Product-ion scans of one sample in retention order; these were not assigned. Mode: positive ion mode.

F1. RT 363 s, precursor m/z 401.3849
399.263 (733), 393.756 (718), 372.213 (702), 354.056 (656), 353.125 (765), 297.299 (999), 283.268 (749), 238.956 (905), 218.907 (671), 134.111 (640)

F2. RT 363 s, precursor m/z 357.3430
355.140 (689), 339.347 (647), 338.337 (999), 298.275 (661), 273.717 (661), 269.004 (689), 163.074 (591), 149.112 (647), 142.121 (633), 95.083 (647)

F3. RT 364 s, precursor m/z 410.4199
408.322 (758), 395.329 (758), 367.205 (706), 325.136 (758), 317.780 (878), 147.001 (689), 133.073 (689), 132.104 (999), 109.098 (723), 99.041 (792)

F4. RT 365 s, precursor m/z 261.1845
259.114 (739), 259.107 (859), 252.732 (739), 152.145 (999), 150.979 (620), 119.917 (999)

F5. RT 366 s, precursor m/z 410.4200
371.157 (879), 367.827 (959), 320.008 (879), 316.062 (840), 281.181 (799), 276.930 (779), 272.895 (739), 237.148 (999), 218.934 (659), 150.091 (919)

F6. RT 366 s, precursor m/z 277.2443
275.158 (510), 262.037 (521), 225.172 (404), 221.124 (999), 215.074 (478), 203.103 (500), 189.926 (553), 165.987 (500), 161.089 (510), 137.058 (457)

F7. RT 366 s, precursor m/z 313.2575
293.228 (886), 275.161 (636), 274.914 (749), 268.085 (908), 215.056 (908), 209.208 (659), 208.857 (863), 195.052 (908), 165.065 (999), 140.921 (840)

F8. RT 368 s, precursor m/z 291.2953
289.211 (552), 289.113 (500), 282.885 (631), 274.254 (618), 273.217 (999), 249.066 (723), 231.147 (342), 160.130 (973), 131.061 (473), 112.111 (526)

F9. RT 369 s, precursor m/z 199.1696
197.150 (428), 158.987 (181), 158.960 (999), 158.000 (400), 130.174 (133), 128.963 (342), 89.040 (86)

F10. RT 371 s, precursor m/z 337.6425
335.227 (692), 331.217 (661), 329.770 (661), 321.245 (876), 319.183 (645), 279.226 (645), 190.016 (999), 160.136 (661), 144.999 (661), 113.097 (830)

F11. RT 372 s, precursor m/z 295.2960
293.247 (439), 252.966 (299), 177.169 (280), 160.135 (999), 153.089 (255), 147.112 (312), 120.987 (248), 111.079 (305), 100.022 (267), 98.099 (223)

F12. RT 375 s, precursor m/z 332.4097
330.327 (944), 330.193 (610), 308.206 (685), 289.151 (796), 239.110 (648), 212.250 (629), 208.099 (722), 128.063 (999), 123.044 (851), 103.053 (592)

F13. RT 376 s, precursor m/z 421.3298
375.210 (613), 365.126 (999), 355.860 (546), 337.197 (533), 323.187 (613), 322.154 (520), 314.840 (613), 221.047 (560), 173.119 (560), 132.102 (546)

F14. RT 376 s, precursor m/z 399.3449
381.200 (315), 347.220 (245), 319.300 (300), 299.165 (335), 296.294 (260), 294.976 (290), 283.259 (999), 271.238 (240), 145.044 (245), 125.028 (300)

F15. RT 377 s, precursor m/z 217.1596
215.103 (508), 215.083 (573), 206.149 (344), 201.008 (737), 196.090 (639), 183.140 (655), 179.001 (475), 176.151 (999), 174.123 (508), 111.043 (573)

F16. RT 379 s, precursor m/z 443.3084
441.243 (908), 423.204 (708), 418.665 (999), 386.399 (835), 354.296 (854), 347.167 (817), 332.152 (817), 275.184 (690), 237.911 (763), 179.094 (871)

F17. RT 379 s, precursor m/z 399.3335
361.183 (210), 320.283 (511), 319.286 (999), 299.159 (164), 283.287 (156), 283.262 (526), 208.952 (195), 151.095 (317), 147.071 (187), 133.092 (236)

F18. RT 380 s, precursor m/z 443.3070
441.296 (806), 434.722 (736), 407.054 (859), 374.439 (736), 371.108 (876), 361.209 (841), 337.208 (824), 310.256 (789), 240.114 (999), 232.104 (999)

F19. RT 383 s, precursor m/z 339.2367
337.236 (867), 337.106 (588), 324.039 (558), 315.097 (588), 302.099 (999), 297.184 (749), 296.162 (558), 254.795 (617), 150.830 (588), 142.940 (793)

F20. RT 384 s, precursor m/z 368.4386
345.228 (285), 345.203 (422), 345.128 (266), 333.313 (279), 327.199 (999), 290.160 (370), 276.327 (234), 257.140 (331), 231.062 (350), 151.023 (344)

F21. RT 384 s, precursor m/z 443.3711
441.360 (494), 424.187 (494), 363.306 (999), 182.955 (505), 177.114 (537), 169.194 (548), 158.889 (612), 149.110 (634), 131.009 (719), 102.066 (666)

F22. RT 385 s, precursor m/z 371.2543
371.259 (325), 369.166 (999), 356.347 (318), 355.286 (356), 338.337 (333), 324.394 (409), 284.272 (341), 283.300 (394), 283.270 (363), 204.000 (348)

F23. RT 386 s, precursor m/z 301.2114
285.269 (577), 279.142 (633), 259.126 (703), 245.081 (999), 175.001 (717), 166.076 (605), 164.154 (633), 158.105 (661), 125.090 (647), 91.062 (661)

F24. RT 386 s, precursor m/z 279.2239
240.999 (108), 208.096 (114), 194.083 (132), 179.974 (111), 159.932 (101), 150.022 (105), 149.023 (999), 121.028 (332), 103.901 (101), 99.134 (98)

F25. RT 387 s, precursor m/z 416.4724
409.848 (233), 378.845 (288), 324.949 (258), 309.275 (263), 298.276 (373), 297.277 (999), 251.717 (253), 228.234 (253), 183.094 (248), 163.146 (263)

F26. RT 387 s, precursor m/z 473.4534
471.263 (999), 464.256 (721), 416.363 (832), 365.152 (832), 287.248 (795), 184.949 (832), 156.944 (740), 146.093 (795), 133.085 (814), 100.967 (703)

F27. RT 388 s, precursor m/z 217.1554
205.022 (814), 149.022 (999), 121.998 (777)

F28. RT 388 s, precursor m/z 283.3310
281.210 (845), 267.007 (615), 241.117 (722), 239.036 (676), 212.168 (599), 196.101 (876), 181.150 (599), 170.077 (999), 151.033 (830), 150.025 (630)

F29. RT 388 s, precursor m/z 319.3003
317.216 (767), 317.122 (874), 263.139 (357), 253.957 (714), 248.115 (375), 244.907 (357), 228.044 (927), 205.951 (660), 187.103 (999), 151.097 (714)

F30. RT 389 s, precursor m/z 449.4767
395.004 (583), 385.207 (694), 369.137 (652), 367.134 (652), 346.304 (999), 322.701 (611), 315.199 (652), 173.080 (611), 156.951 (680), 148.976 (624)

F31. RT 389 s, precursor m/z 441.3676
438.781 (839), 438.306 (999), 401.927 (959), 401.333 (839), 400.943 (839), 350.203 (799), 310.312 (759), 273.214 (919), 221.136 (879), 175.035 (859)

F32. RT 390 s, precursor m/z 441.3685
402.171 (792), 400.019 (948), 351.705 (999), 329.951 (741), 303.889 (844), 274.122 (844), 244.786 (758), 229.103 (827), 220.973 (896), 172.123 (878)

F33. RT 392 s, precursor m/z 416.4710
399.309 (173), 357.302 (107), 352.665 (116), 344.259 (99), 299.972 (110), 299.087 (103), 285.263 (99), 283.261 (999), 221.133 (103), 177.182 (105)

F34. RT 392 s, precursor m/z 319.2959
319.293 (696), 317.205 (483), 301.207 (999), 297.149 (460), 283.142 (528), 278.694 (460), 277.907 (449), 254.947 (438), 230.736 (494), 188.123 (483)

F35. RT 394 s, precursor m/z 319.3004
317.238 (390), 317.083 (660), 310.673 (796), 296.282 (948), 282.099 (677), 259.873 (576), 236.248 (999), 212.148 (576), 188.011 (423), 135.919 (440)

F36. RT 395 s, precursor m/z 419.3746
417.444 (637), 391.202 (574), 388.185 (674), 380.249 (999), 360.873 (500), 333.877 (500), 324.903 (824), 285.263 (512), 238.916 (687), 213.835 (500)

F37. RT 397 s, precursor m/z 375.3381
363.819 (777), 356.340 (955), 327.887 (955), 316.990 (910), 304.903 (999), 263.931 (777), 257.920 (910), 151.094 (976), 144.958 (999), 102.875 (732)

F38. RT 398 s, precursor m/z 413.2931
411.355 (999), 410.384 (584), 345.231 (597), 283.261 (584), 271.149 (688), 211.167 (610), 206.955 (558), 148.062 (571), 142.936 (584), 142.919 (636)

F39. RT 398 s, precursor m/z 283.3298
281.247 (799), 265.261 (679), 241.027 (699), 235.124 (639), 210.107 (979), 171.005 (799), 163.143 (619), 142.962 (679), 133.085 (759), 102.009 (999)

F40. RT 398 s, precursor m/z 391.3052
389.266 (162), 376.158 (142), 371.154 (136), 367.217 (122), 312.253 (122), 311.254 (999), 218.134 (172), 204.097 (146), 162.047 (142), 103.039 (129)

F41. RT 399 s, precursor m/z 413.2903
402.814 (510), 384.958 (489), 371.155 (436), 352.221 (446), 311.298 (999), 272.964 (531), 257.049 (563), 229.812 (468), 133.085 (446), 95.081 (531)

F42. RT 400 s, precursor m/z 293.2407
293.238 (858), 273.237 (373), 236.979 (222), 228.063 (293), 211.815 (282), 167.070 (303), 161.134 (353), 160.133 (999), 128.945 (525), 127.013 (363)

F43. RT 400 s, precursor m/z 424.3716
422.795 (746), 422.348 (626), 421.789 (640), 340.208 (999), 314.995 (640), 310.130 (666), 287.178 (706), 269.157 (706), 237.099 (626), 232.125 (933)

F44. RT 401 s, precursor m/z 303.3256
301.118 (342), 297.050 (298), 285.239 (999), 243.176 (386), 237.896 (579), 229.022 (350), 211.213 (430), 210.855 (394), 199.226 (315), 171.101 (315)

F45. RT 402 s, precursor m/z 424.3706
421.283 (489), 415.264 (467), 407.318 (436), 385.177 (999), 366.233 (446), 364.313 (446), 355.218 (531), 302.289 (563), 293.150 (510), 158.990 (510)

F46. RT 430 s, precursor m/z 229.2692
227.148 (793), 196.115 (573), 184.099 (690), 177.013 (999), 157.024 (793), 145.121 (661), 117.966 (558), 116.953 (588), 103.071 (544), 97.100 (485)

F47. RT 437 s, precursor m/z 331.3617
313.272 (945), 297.891 (191), 245.961 (187), 239.237 (999), 209.925 (191), 165.169 (241), 138.140 (216), 137.137 (187), 123.117 (191), 109.101 (204)

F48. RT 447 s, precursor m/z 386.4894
384.357 (167), 384.205 (190), 369.394 (296), 368.389 (999), 351.392 (167), 346.227 (139), 339.346 (129), 284.699 (163), 283.090 (153), 95.081 (129)

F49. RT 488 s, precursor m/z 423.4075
420.659 (740), 353.170 (648), 341.236 (833), 289.323 (666), 287.965 (740), 278.120 (648), 256.055 (999), 251.749 (833), 233.136 (685), 219.079 (815)

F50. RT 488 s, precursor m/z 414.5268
398.485 (177), 397.424 (252), 396.419 (999), 367.407 (177), 366.775 (169), 366.408 (393), 291.269 (206), 254.069 (169), 216.214 (198), 110.922 (166)

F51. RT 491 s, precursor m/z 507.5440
505.374 (302), 473.304 (448), 315.003 (248), 313.306 (545), 311.293 (410), 283.175 (999), 260.888 (254), 222.149 (270), 186.022 (254), 177.114 (286)

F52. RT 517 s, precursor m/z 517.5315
496.329 (236), 414.090 (311), 381.293 (251), 313.311 (402), 255.273 (502), 252.988 (256), 187.096 (999), 130.991 (261), 113.135 (633), 96.986 (276)

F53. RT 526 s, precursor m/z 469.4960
431.473 (602), 409.157 (674), 348.007 (614), 336.909 (578), 318.033 (722), 298.156 (662), 269.050 (590), 266.943 (590), 226.947 (999), 212.111 (578)

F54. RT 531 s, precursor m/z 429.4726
427.361 (304), 427.302 (220), 426.671 (190), 362.926 (223), 226.950 (999), 211.148 (220), 147.118 (377), 132.093 (212), 107.083 (293), 105.073 (201)

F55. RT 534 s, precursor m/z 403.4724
401.207 (443), 394.389 (253), 336.018 (208), 265.964 (415), 253.280 (298), 202.022 (196), 151.096 (999), 133.090 (292), 133.058 (185), 107.069 (241)

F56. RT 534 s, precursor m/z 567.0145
565.434 (310), 565.390 (303), 530.788 (430), 430.910 (999), 394.148 (297), 362.934 (480), 318.157 (367), 301.208 (303), 226.953 (493), 107.087 (405)

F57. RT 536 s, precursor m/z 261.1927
259.175 (512), 259.074 (999), 234.219 (576), 229.260 (384), 198.093 (423), 187.066 (474), 186.125 (512)

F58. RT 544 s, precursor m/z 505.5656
503.327 (614), 441.248 (530), 430.931 (602), 371.174 (518), 336.657 (530), 255.267 (999), 198.897 (638), 197.223 (759), 164.945 (723), 158.965 (566)

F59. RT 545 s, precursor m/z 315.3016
313.281 (999), 313.215 (862), 313.172 (725), 298.190 (783), 248.204 (372), 221.989 (529), 217.799 (450), 108.129 (588), 107.007 (881)

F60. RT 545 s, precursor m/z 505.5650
503.929 (306), 441.281 (319), 314.316 (435), 313.311 (631), 255.270 (999), 252.879 (331), 233.172 (527), 175.133 (619), 128.151 (325), 127.149 (478)

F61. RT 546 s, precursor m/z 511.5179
509.579 (777), 509.264 (906), 508.449 (740), 377.974 (740), 373.700 (758), 294.938 (888), 210.122 (869), 158.957 (999), 152.045 (869), 135.003 (832)

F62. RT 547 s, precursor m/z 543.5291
540.455 (234), 540.346 (169), 529.390 (197), 377.097 (185), 336.942 (181), 301.000 (169), 270.976 (999), 233.184 (177), 162.900 (173), 135.003 (459)

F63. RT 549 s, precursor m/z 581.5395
546.371 (558), 529.001 (857), 448.942 (532), 447.910 (558), 430.903 (584), 340.218 (766), 339.972 (636), 276.874 (636), 270.976 (675), 226.950 (999)

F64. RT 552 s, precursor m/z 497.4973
495.236 (178), 494.681 (211), 430.904 (211), 426.469 (199), 362.947 (178), 324.229 (170), 301.269 (232), 226.954 (999), 226.183 (220), 158.964 (174)

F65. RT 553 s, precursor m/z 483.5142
481.263 (999), 480.752 (278), 445.013 (264), 363.235 (271), 358.078 (333), 267.232 (368), 219.190 (278), 168.964 (264), 168.103 (305), 135.002 (340)

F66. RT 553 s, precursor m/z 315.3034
313.207 (999), 293.061 (333), 268.254 (271), 250.960 (432), 134.999 (518), 116.996 (419), 116.912 (469)

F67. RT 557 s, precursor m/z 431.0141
429.315 (151), 362.929 (102), 361.172 (84), 341.313 (75), 320.863 (70), 294.948 (77), 245.216 (72), 227.952 (131), 226.950 (999), 87.005 (79)

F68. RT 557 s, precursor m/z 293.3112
291.140 (143), 257.323 (125), 234.145 (147), 226.953 (688), 161.134 (177), 160.935 (186), 160.133 (999), 159.017 (138), 158.960 (783), 107.943 (125)

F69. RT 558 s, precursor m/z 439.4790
437.357 (391), 437.231 (999), 429.841 (259), 387.797 (191), 371.289 (213), 356.139 (213), 322.869 (259), 238.956 (213), 226.027 (230), 187.919 (247)

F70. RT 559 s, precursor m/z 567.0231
564.491 (260), 564.426 (280), 498.899 (245), 431.935 (237), 430.911 (999), 362.924 (260), 313.304 (249), 294.940 (268), 226.950 (670), 158.964 (276)

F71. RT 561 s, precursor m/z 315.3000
313.387 (63), 313.212 (999), 312.862 (92), 247.123 (125), 198.920 (167), 185.963 (109), 177.092 (180), 136.019 (96), 111.957 (92)

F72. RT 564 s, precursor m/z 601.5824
599.132 (494), 599.069 (484), 598.446 (484), 592.425 (559), 571.393 (806), 561.836 (451), 529.284 (440), 469.928 (440), 362.926 (440), 226.949 (999)

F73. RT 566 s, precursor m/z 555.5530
553.893 (775), 553.334 (913), 552.681 (999), 513.284 (879), 470.191 (861), 469.164 (740), 381.304 (896), 362.939 (792), 288.126 (723), 144.929 (723)

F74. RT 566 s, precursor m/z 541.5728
539.421 (242), 539.302 (399), 315.736 (262), 289.814 (217), 271.198 (252), 270.975 (999), 267.967 (222), 226.946 (232), 196.148 (222), 135.002 (217)

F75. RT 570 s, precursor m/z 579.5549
577.394 (779), 576.739 (864), 543.590 (999), 538.065 (999), 430.898 (846), 261.107 (880), 226.945 (880), 145.817 (965), 139.078 (898), 134.999 (762)

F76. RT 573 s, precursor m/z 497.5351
495.399 (134), 467.435 (98), 454.339 (102), 362.925 (459), 361.112 (104), 350.211 (110), 325.733 (98), 293.117 (96), 226.949 (999), 158.968 (114)

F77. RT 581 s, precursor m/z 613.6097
611.959 (904), 611.534 (414), 611.466 (999), 611.329 (443), 584.418 (325), 568.700 (384), 549.715 (343), 474.944 (349), 283.258 (325), 270.977 (987)

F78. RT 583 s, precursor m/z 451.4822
449.279 (453), 449.201 (546), 433.433 (500), 403.749 (546), 383.296 (531), 381.297 (999), 369.776 (734), 188.164 (531), 181.949 (734), 130.090 (609)

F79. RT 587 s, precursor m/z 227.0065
225.014 (223), 186.990 (309), 186.125 (288), 185.105 (309), 169.072 (237), 159.960 (273), 158.965 (999), 158.093 (309), 157.076 (309), 130.863 (316)

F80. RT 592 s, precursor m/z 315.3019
313.208 (999), 258.189 (487), 253.144 (585), 226.953 (426), 189.934 (560), 173.080 (426), 154.941 (707), 120.834 (451), 108.074 (475), 84.079 (500)

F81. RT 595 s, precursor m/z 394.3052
392.198 (810), 391.985 (568), 391.194 (672), 379.310 (792), 364.085 (930), 346.186 (482), 277.917 (999), 270.972 (620), 163.981 (620), 133.108 (534)

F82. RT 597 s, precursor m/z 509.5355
507.869 (223), 507.801 (782), 507.325 (999), 507.258 (241), 415.362 (289), 365.990 (241), 354.896 (223), 305.136 (217), 293.211 (295), 270.977 (211)

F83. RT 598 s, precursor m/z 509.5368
507.792 (727), 507.310 (690), 507.213 (763), 499.811 (799), 373.236 (636), 371.147 (654), 350.148 (835), 249.984 (617), 226.959 (835), 199.968 (999)

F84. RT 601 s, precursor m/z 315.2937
313.218 (917), 274.835 (999), 268.857 (387), 249.918 (632), 247.991 (632)

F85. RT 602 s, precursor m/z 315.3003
311.316 (529), 284.192 (803), 247.074 (686), 240.985 (529), 238.941 (745), 223.926 (999), 220.968 (705), 214.922 (921), 197.095 (725), 151.932 (843)

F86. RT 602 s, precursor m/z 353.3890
313.317 (624), 286.168 (999), 218.171 (428), 134.021 (517), 85.014 (89)

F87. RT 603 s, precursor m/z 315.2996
177.026 (999), 127.921 (631)

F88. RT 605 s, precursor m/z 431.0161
429.169 (94), 312.971 (101), 295.095 (101), 267.993 (121), 267.043 (94), 226.951 (999), 175.813 (129), 172.202 (104), 158.980 (141), 158.960 (119)

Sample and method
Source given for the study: Homo sapiens
Acquired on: maXis
Dataset: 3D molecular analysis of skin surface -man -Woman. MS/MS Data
